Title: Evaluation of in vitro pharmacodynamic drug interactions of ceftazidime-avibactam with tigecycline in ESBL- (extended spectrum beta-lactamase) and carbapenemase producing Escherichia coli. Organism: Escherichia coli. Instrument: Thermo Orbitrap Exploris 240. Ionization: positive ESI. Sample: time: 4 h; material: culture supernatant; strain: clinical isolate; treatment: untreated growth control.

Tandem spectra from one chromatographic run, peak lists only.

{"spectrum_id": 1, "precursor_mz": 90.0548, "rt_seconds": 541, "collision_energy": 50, "moz": [44.049, 90.055], "rel_int": [999, 53]}

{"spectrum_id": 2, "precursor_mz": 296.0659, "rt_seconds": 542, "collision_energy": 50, "moz": [207.019, 141.971, 128.987, 123.960, 126.973, 144.982, 174.993, 54.919, 125.137, 63.960], "rel_int": [999, 373, 300, 218, 196, 190, 189, 185, 167, 160]}

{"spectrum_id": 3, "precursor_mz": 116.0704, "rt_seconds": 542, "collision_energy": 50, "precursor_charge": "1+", "moz": [70.065, 116.070], "rel_int": [999, 206]}

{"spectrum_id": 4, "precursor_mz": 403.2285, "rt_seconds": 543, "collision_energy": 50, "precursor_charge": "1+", "moz": [403.230, 62.982, 72.081, 190.093, 283.126, 241.052, 203.847, 244.919, 80.932], "rel_int": [999, 363, 137, 132, 110, 100, 96, 94, 80]}

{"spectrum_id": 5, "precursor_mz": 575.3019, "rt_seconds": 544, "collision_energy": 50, "moz": [70.065, 187.107, 208.111, 166.013], "rel_int": [999, 787, 514, 450]}

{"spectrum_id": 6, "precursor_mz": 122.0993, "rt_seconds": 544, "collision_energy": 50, "moz": [56.049, 104.070, 57.033, 74.060], "rel_int": [999, 861, 538, 56]}

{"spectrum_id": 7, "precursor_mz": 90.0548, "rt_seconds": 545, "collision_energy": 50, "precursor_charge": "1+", "moz": [44.049, 90.055], "rel_int": [999, 42]}

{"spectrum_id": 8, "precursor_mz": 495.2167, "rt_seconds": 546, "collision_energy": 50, "moz": [495.220, 424.182, 380.153, 70.065, 100.056, 324.127, 110.071, 58.897], "rel_int": [999, 742, 404, 273, 246, 224, 220, 195]}

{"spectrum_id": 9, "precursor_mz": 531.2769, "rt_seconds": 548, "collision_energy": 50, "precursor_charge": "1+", "moz": [70.065, 307.690, 237.094, 201.121], "rel_int": [999, 488, 478, 472]}

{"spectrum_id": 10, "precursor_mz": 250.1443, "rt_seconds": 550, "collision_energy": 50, "moz": [228.428, 104.070, 56.049, 221.559, 111.733, 135.659, 230.619, 59.567], "rel_int": [999, 898, 882, 594, 570, 521, 519, 507]}

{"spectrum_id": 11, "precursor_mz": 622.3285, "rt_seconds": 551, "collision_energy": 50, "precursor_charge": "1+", "moz": [228.425, 228.395, 70.065, 65.994, 107.504, 333.916, 70.521, 223.333, 91.159], "rel_int": [999, 188, 108, 103, 101, 99, 96, 93, 89]}

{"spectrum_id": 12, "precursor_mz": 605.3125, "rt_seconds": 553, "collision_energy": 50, "moz": [228.420, 228.370, 228.478, 212.787, 86.096], "rel_int": [999, 215, 181, 162, 158]}

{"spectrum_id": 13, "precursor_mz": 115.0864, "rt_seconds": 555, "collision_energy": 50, "moz": [70.065, 115.087, 97.076, 40.694], "rel_int": [999, 80, 28, 22]}

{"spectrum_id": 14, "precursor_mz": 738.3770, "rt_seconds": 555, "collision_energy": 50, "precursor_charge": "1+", "moz": [127.087, 169.133, 86.060, 155.082, 187.109, 518.880, 171.077, 522.816, 440.883, 444.337, 424.223, 145.191, 497.301], "rel_int": [999, 830, 803, 654, 466, 407, 406, 405, 400, 400, 382, 330, 328]}

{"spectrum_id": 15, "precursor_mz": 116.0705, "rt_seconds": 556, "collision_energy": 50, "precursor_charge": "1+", "moz": [70.065, 116.070], "rel_int": [999, 204]}

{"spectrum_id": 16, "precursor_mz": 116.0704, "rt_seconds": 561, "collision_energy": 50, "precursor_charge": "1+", "moz": [70.065, 116.071], "rel_int": [999, 200]}

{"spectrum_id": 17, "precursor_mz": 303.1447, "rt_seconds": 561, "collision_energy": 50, "moz": [110.071, 156.077, 120.081, 83.061, 70.065, 212.120, 84.081, 282.821, 183.995], "rel_int": [999, 572, 328, 98, 85, 67, 66, 48, 46]}

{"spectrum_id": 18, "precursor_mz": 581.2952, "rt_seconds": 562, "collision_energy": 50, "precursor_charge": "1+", "moz": [70.065, 383.964, 89.110, 544.138], "rel_int": [999, 392, 354, 354]}

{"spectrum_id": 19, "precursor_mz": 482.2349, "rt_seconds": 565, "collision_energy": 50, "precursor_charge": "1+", "moz": [70.065, 154.913, 446.986, 394.688, 200.237, 265.811], "rel_int": [999, 524, 518, 495, 480, 469]}

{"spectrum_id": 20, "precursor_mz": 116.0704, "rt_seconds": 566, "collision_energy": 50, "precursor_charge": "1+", "moz": [70.065, 116.070], "rel_int": [999, 202]}

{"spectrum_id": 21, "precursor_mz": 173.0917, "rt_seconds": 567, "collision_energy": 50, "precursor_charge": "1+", "moz": [70.065, 173.092], "rel_int": [999, 40]}

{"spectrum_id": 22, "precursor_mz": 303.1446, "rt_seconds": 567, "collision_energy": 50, "moz": [110.071, 156.076, 120.081, 70.065, 83.060, 95.060, 84.081, 285.131, 212.118, 156.139], "rel_int": [999, 617, 338, 112, 77, 72, 59, 42, 41, 32]}

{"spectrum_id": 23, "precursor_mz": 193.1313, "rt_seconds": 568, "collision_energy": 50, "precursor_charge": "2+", "moz": [70.065, 86.096, 228.403, 175.119, 228.435, 288.205, 60.056, 89.169, 227.040, 89.450, 385.945, 50.791, 55.874, 177.033], "rel_int": [999, 177, 176, 134, 104, 60, 57, 40, 37, 37, 37, 36, 34, 34]}

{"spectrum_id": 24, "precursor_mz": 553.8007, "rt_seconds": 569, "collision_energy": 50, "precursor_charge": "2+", "moz": [228.411, 143.118, 127.087, 155.082, 187.108, 835.477, 936.501, 222.381, 920.498, 187.841, 129.689, 137.333, 223.318, 120.377], "rel_int": [999, 971, 667, 640, 583, 465, 289, 271, 257, 254, 249, 244, 241, 225]}

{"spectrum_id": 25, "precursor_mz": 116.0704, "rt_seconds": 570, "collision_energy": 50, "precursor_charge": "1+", "moz": [70.065, 116.070], "rel_int": [999, 206]}

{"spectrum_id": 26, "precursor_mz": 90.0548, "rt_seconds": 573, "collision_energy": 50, "moz": [44.049, 90.055], "rel_int": [999, 42]}

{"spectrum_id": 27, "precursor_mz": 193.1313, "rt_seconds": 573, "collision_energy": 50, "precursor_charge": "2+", "moz": [70.065, 228.417, 86.096, 175.119, 288.203, 60.056, 116.071, 158.093, 77.818, 341.014, 93.678, 255.729, 210.668, 280.028, 74.727, 255.999, 70.326], "rel_int": [999, 312, 165, 151, 79, 63, 43, 26, 25, 25, 25, 21, 21, 21, 20, 20, 20]}

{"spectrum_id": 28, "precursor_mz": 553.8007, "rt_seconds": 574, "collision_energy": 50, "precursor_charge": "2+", "moz": [143.118, 127.087, 187.108, 228.425, 155.082, 835.482, 936.487, 244.129, 115.087, 892.497, 183.149, 174.978, 385.494, 329.156, 117.510, 139.663], "rel_int": [999, 779, 586, 553, 490, 402, 399, 337, 258, 223, 204, 165, 159, 156, 154, 148]}

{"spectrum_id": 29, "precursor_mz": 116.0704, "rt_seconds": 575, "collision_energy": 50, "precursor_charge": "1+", "moz": [70.065, 116.070], "rel_int": [999, 209]}

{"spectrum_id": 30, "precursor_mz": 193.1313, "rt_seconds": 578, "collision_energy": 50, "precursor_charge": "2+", "moz": [70.065, 136.076, 175.119, 86.096, 228.405, 288.203, 60.056, 158.092, 228.436, 110.071, 91.054, 119.049, 116.071, 55.321, 89.855, 95.061, 71.180, 112.579, 207.281, 112.724], "rel_int": [999, 162, 148, 135, 135, 72, 65, 54, 51, 46, 42, 30, 27, 26, 25, 24, 23, 22, 22, 21]}

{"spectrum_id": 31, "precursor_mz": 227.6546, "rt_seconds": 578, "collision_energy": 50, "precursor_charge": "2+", "moz": [70.065, 84.081, 183.149, 244.165, 86.096, 129.102, 147.113, 130.086, 211.144], "rel_int": [999, 149, 73, 64, 63, 52, 52, 50, 21]}

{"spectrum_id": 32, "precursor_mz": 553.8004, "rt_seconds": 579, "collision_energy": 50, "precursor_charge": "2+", "moz": [228.425, 127.086, 143.118, 187.108, 155.082, 936.483, 835.471, 228.394, 122.769, 116.780, 129.657, 165.001], "rel_int": [999, 324, 307, 239, 233, 197, 152, 148, 93, 92, 88, 87]}

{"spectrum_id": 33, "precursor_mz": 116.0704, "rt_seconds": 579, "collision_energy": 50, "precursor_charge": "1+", "moz": [70.065, 116.070], "rel_int": [999, 191]}

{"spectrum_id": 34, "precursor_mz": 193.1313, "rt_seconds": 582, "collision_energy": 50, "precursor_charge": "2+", "moz": [70.065, 86.096, 175.119, 288.204, 136.075, 228.428, 60.056, 116.070, 110.071, 156.113, 158.092, 91.054], "rel_int": [999, 172, 131, 81, 66, 55, 49, 44, 30, 23, 22, 20]}

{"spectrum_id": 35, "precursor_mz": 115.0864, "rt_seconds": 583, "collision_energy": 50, "moz": [70.065, 115.086, 97.076, 61.911], "rel_int": [999, 100, 26, 20]}

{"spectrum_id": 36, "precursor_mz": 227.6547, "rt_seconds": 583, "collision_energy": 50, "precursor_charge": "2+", "moz": [70.065, 84.081, 183.149, 244.166, 86.096, 147.113, 130.086, 129.102, 71.068], "rel_int": [999, 160, 75, 68, 64, 54, 53, 45, 20]}

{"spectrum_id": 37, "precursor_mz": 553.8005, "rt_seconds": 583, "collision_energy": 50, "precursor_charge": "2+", "moz": [143.118, 127.087, 936.491, 155.082, 187.107, 835.471, 228.409, 228.434, 750.985], "rel_int": [999, 877, 776, 732, 607, 389, 349, 313, 293]}

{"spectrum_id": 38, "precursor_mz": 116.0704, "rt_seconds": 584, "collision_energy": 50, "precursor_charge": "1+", "moz": [70.065, 116.071], "rel_int": [999, 203]}

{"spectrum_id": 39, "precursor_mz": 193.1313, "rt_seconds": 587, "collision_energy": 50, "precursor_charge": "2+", "moz": [70.065, 86.096, 175.119, 288.203, 60.056, 116.071, 158.092, 71.068, 156.113, 271.178], "rel_int": [999, 163, 141, 99, 54, 47, 31, 24, 23, 21]}

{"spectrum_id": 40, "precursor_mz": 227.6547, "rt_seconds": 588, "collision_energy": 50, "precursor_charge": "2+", "moz": [70.065, 84.081, 183.149, 86.096, 147.113, 244.165, 129.102, 130.086, 211.144, 84.044], "rel_int": [999, 162, 71, 68, 57, 55, 52, 40, 30, 24]}
